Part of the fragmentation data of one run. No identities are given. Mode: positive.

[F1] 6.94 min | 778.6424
{"data": [[637.551, 10000], [720.593, 4125], [184.071, 1171], [579.539, 764], [186.078, 513], [743.622, 462], [388.293, 417]]}

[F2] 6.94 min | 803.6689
{"data": [[803.658, 10000], [745.595, 3604], [184.073, 2042], [744.581, 304], [413.263, 223], [604.541, 223], [185.078, 183], [437.317, 153]]}

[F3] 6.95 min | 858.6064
{"data": [[800.620, 10000], [799.535, 3594], [675.526, 1359], [184.074, 1208], [675.560, 854], [813.621, 715], [775.583, 505], [675.634, 404]]}

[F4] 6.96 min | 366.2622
{"data": [[88.112, 10000]]}

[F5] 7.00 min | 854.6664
{"data": [[796.619, 10000], [854.668, 1892], [184.072, 1086]]}

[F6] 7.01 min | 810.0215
{"data": [[184.073, 10000], [791.638, 434], [750.498, 400]]}

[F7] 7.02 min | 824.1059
{"data": [[812.613, 10000], [813.620, 9899], [184.074, 8970], [824.104, 3605], [651.527, 1135], [776.518, 1047], [185.077, 938], [775.539, 783], [652.537, 630], [775.512, 516]]}

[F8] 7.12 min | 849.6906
{"data": [[762.604, 10000], [184.074, 5785], [791.617, 2381], [185.076, 613], [846.914, 527], [791.655, 485]]}

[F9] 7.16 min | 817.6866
{"data": [[817.675, 10000], [759.639, 2556], [184.073, 2174], [465.342, 298], [799.664, 235], [759.540, 113]]}

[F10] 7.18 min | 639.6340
{"data": [[639.625, 10000], [88.114, 4819], [552.528, 1630], [552.551, 1186], [622.322, 944], [534.516, 875], [264.261, 615], [622.421, 315]]}

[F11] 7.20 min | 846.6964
{"data": [[788.615, 10000], [184.073, 1276]]}

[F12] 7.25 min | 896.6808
{"data": [[838.628, 10000], [184.073, 1128], [811.667, 501]]}

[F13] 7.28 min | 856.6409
{"data": [[856.639, 10000], [798.635, 3386], [184.073, 1271]]}

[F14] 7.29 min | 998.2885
{"data": [[998.288, 10000], [371.100, 1902], [355.070, 1626], [429.086, 1414], [445.117, 1196], [963.254, 1125], [503.108, 645], [341.018, 624], [281.052, 564], [519.142, 269], [267.001, 202], [221.084, 95], [223.061, 94], [297.082, 93]]}

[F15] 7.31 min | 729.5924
{"data": [[337.274, 10000], [338.276, 9936], [588.539, 6288], [392.291, 5832], [393.296, 5644], [461.285, 863], [711.547, 819], [460.283, 613], [587.539, 484], [307.300, 474], [308.303, 459], [339.290, 442]]}

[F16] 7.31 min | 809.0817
{"data": [[749.558, 10000], [625.569, 7058], [184.074, 4781], [750.567, 4295], [626.569, 2900], [750.512, 1681], [725.553, 1542], [750.604, 1270], [784.610, 1259], [749.595, 1194], [784.575, 1145], [624.569, 1056], [580.530, 1002], [748.566, 727], [625.516, 716], [783.641, 667], [651.580, 626], [783.620, 610], [146.983, 545], [809.071, 465], [774.595, 455], [668.590, 423]]}

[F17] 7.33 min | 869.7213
{"data": [[811.665, 10000], [869.716, 2141], [184.072, 1283]]}

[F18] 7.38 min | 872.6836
{"data": [[814.630, 10000], [184.073, 1122]]}

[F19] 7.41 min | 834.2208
{"data": [[834.220, 10000], [371.101, 2318], [355.067, 2299], [445.118, 898], [429.091, 767], [281.052, 567], [341.018, 434], [266.996, 306], [775.576, 272], [223.062, 260], [650.577, 176], [297.083, 173], [774.559, 165], [774.588, 140], [184.072, 131], [207.036, 127]]}

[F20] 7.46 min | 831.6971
{"data": [[831.690, 10000], [773.638, 3835], [184.073, 1810]]}

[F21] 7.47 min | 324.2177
{"data": [[324.216, 10000], [149.023, 7028], [279.162, 4374], [205.090, 1387], [282.147, 1001], [223.105, 890], [131.074, 682], [115.073, 480]]}

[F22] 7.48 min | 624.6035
{"data": [[624.598, 10000], [589.518, 2225], [59.064, 1292], [607.570, 1190], [327.249, 1019], [589.478, 684], [606.585, 617], [589.552, 608], [575.571, 601], [463.381, 539], [607.202, 463], [589.461, 456], [557.528, 296], [491.400, 139]]}

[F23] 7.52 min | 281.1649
{"data": [[151.028, 10000], [150.026, 8359], [149.024, 4998], [281.163, 3337], [207.087, 1346], [207.100, 984], [206.089, 730], [205.085, 676], [121.028, 460]]}

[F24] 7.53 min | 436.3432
{"data": [[436.338, 10000], [149.023, 6816], [391.278, 3962], [419.311, 3945], [377.120, 3328], [391.293, 2935], [167.033, 2490], [279.159, 2147], [113.131, 1481], [395.141, 1277], [391.310, 847], [354.360, 403], [59.067, 329]]}

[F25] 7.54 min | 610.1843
{"data": [[610.183, 10000], [355.069, 4746], [575.502, 1387], [281.049, 1061], [221.083, 907], [266.999, 823], [339.290, 580], [311.258, 543], [400.982, 493], [415.036, 351], [313.274, 293], [577.123, 259], [337.273, 256], [326.966, 199], [147.066, 192]]}

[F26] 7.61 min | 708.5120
{"data": [[708.510, 10000], [663.449, 5801], [607.391, 3069], [495.261, 1469], [551.325, 1334], [439.199, 626], [567.566, 288]]}

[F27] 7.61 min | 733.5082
{"data": [[733.507, 10000], [341.289, 1079], [71.061, 851], [184.080, 469], [394.292, 258], [592.589, 105], [342.310, 80]]}

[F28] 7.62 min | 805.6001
{"data": [[143.154, 10000], [385.274, 4931], [421.326, 3946], [386.278, 3857], [787.700, 1587], [420.318, 1391], [143.116, 1063], [184.070, 767], [787.632, 476], [420.337, 464], [664.590, 437]]}

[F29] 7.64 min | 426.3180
{"data": [[426.319, 10000], [417.315, 2225], [162.947, 1849], [307.204, 734], [264.281, 409], [222.018, 375], [264.266, 273]]}

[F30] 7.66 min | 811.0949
{"data": [[751.580, 10000], [627.589, 6928], [750.592, 1787], [626.575, 1355], [752.572, 953], [184.068, 702], [750.562, 635]]}

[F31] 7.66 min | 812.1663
{"data": [[809.657, 10000], [788.657, 7699], [810.662, 6773], [184.073, 5876], [812.173, 5787], [787.656, 5568], [752.577, 4420], [628.596, 3810], [753.584, 2814], [750.580, 2684], [776.599, 2463], [627.602, 1417], [777.594, 1366], [653.625, 1084], [751.587, 872], [629.542, 798], [787.717, 794], [752.619, 776], [751.544, 679], [810.624, 604], [776.560, 591], [751.567, 581], [626.570, 442]]}

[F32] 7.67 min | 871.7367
{"data": [[813.683, 10000], [871.733, 1924], [184.073, 1630]]}

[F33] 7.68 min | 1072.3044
{"data": [[1072.305, 10000], [355.070, 1888], [371.101, 1769], [1037.271, 1389], [429.088, 1355], [445.120, 1265], [503.107, 596], [341.017, 545], [281.050, 543], [519.137, 265], [266.999, 197], [577.127, 184], [415.035, 129], [221.084, 107], [297.080, 106], [815.212, 99], [223.063, 95], [1021.227, 77]]}

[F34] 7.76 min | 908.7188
{"data": [[850.666, 10000], [908.714, 2544], [184.072, 784], [355.067, 406]]}

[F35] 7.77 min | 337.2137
{"data": [[59.063, 10000], [279.091, 1924], [121.103, 887], [93.068, 555]]}

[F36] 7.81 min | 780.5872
{"data": [[780.584, 10000], [361.272, 1786], [420.320, 1187], [639.564, 889], [335.329, 200], [762.590, 101], [494.366, 98], [420.359, 78], [721.456, 76]]}

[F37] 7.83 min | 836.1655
{"data": [[776.593, 10000], [652.597, 8271], [777.597, 5750], [653.601, 3175], [836.161, 793]]}

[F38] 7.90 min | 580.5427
{"data": [[580.535, 10000], [302.143, 6445], [301.139, 5078], [517.452, 851], [563.565, 710], [562.560, 355], [59.062, 345], [563.524, 266], [545.506, 262]]}

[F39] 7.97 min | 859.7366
{"data": [[801.685, 10000], [184.071, 2425], [602.515, 565], [560.394, 497], [799.483, 477]]}

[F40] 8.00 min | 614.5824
{"data": [[579.525, 10000], [314.277, 1107], [340.293, 948], [341.296, 682], [315.280, 638], [313.272, 533], [597.531, 507], [339.288, 465]]}

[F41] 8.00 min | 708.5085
{"data": [[708.509, 10000], [663.438, 2502], [663.467, 2115], [648.456, 1652], [551.325, 1270], [495.273, 1050], [607.392, 824], [430.253, 674], [673.667, 608], [691.458, 547], [607.366, 481], [88.113, 415], [439.210, 381], [691.504, 342], [673.634, 338], [667.254, 336], [429.238, 323], [607.424, 289], [495.236, 231], [383.135, 204], [651.213, 199], [617.511, 194], [691.619, 137], [663.494, 134], [648.424, 132], [445.415, 110]]}

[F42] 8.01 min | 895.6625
{"data": [[617.510, 10000], [895.675, 6396], [301.141, 1542]]}

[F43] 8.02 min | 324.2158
{"data": [[279.162, 10000], [149.024, 8049], [205.085, 4514], [223.113, 3331], [181.052, 2249], [198.084, 1568], [86.099, 1551], [247.146, 1402], [306.220, 1170], [289.162, 758]]}

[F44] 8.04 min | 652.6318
{"data": [[652.624, 10000], [355.282, 8634], [617.550, 4393], [379.283, 4043], [435.343, 2864], [634.617, 2840], [575.499, 2745], [519.435, 2405], [547.458, 937], [616.600, 795], [635.603, 757], [59.062, 710], [491.415, 710], [643.514, 609], [635.534, 606], [635.639, 606], [407.335, 525], [407.302, 485], [337.275, 362], [263.232, 357]]}

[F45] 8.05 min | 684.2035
{"data": [[684.201, 10000], [429.089, 4297], [341.019, 2487], [355.071, 1808], [221.084, 764], [281.050, 475], [207.031, 434], [400.982, 352], [266.999, 315], [147.065, 215], [295.103, 199]]}

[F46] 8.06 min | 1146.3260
{"data": [[1146.324, 10000], [355.070, 1713], [1111.287, 1630], [371.102, 1611], [429.090, 1510], [445.119, 1307], [503.106, 547], [341.017, 493], [281.050, 484], [519.138, 281], [266.998, 189], [221.083, 132], [577.122, 132], [415.035, 114], [651.141, 101], [889.231, 96], [297.082, 94], [1095.258, 85], [223.063, 70]]}

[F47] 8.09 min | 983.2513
{"data": [[983.258, 10000], [372.103, 1175], [866.586, 1113], [876.169, 933], [371.112, 901], [446.117, 621], [445.120, 620], [356.064, 594], [520.134, 479], [356.086, 475], [923.623, 383], [355.074, 356], [342.005, 349], [355.082, 316], [341.014, 310], [371.095, 162], [342.024, 155], [355.065, 79], [297.089, 72]]}

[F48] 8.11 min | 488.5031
{"data": [[488.497, 10000], [428.331, 3413], [107.068, 2048], [289.270, 1824], [430.373, 1711], [428.348, 683], [471.344, 358]]}

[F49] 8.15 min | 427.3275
{"data": [[427.329, 10000], [418.321, 2852], [162.950, 1224], [264.273, 582], [297.259, 411], [295.200, 308], [264.259, 291], [118.916, 260], [185.119, 244], [184.070, 243], [406.334, 241], [165.087, 230], [264.266, 194], [222.022, 172]]}

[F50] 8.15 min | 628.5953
{"data": [[262.251, 10000], [593.543, 7705], [611.515, 7005], [264.268, 6603], [328.292, 5867], [411.352, 2554], [280.266, 2459], [610.607, 2333], [593.501, 2301], [282.277, 2115], [610.594, 2074], [593.578, 2045], [329.299, 1904]]}

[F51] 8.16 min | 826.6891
{"data": [[815.699, 10000], [184.073, 2052], [778.601, 1801], [654.624, 592], [767.600, 551]]}

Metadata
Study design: Huh-7 (HuH-7 Lok) hepatoma cells with stable overexpression or shRNA knockdown of NAFLD-associated genes (GCKR, PPP1R3B, TM6SF2) were lipid-starved and loaded with oleic acid. Untargeted lipidomics compares each modified line with its vector or non-targeting control.
Method: positive mode QTOF lipidomics
Run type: pooled QC
Project: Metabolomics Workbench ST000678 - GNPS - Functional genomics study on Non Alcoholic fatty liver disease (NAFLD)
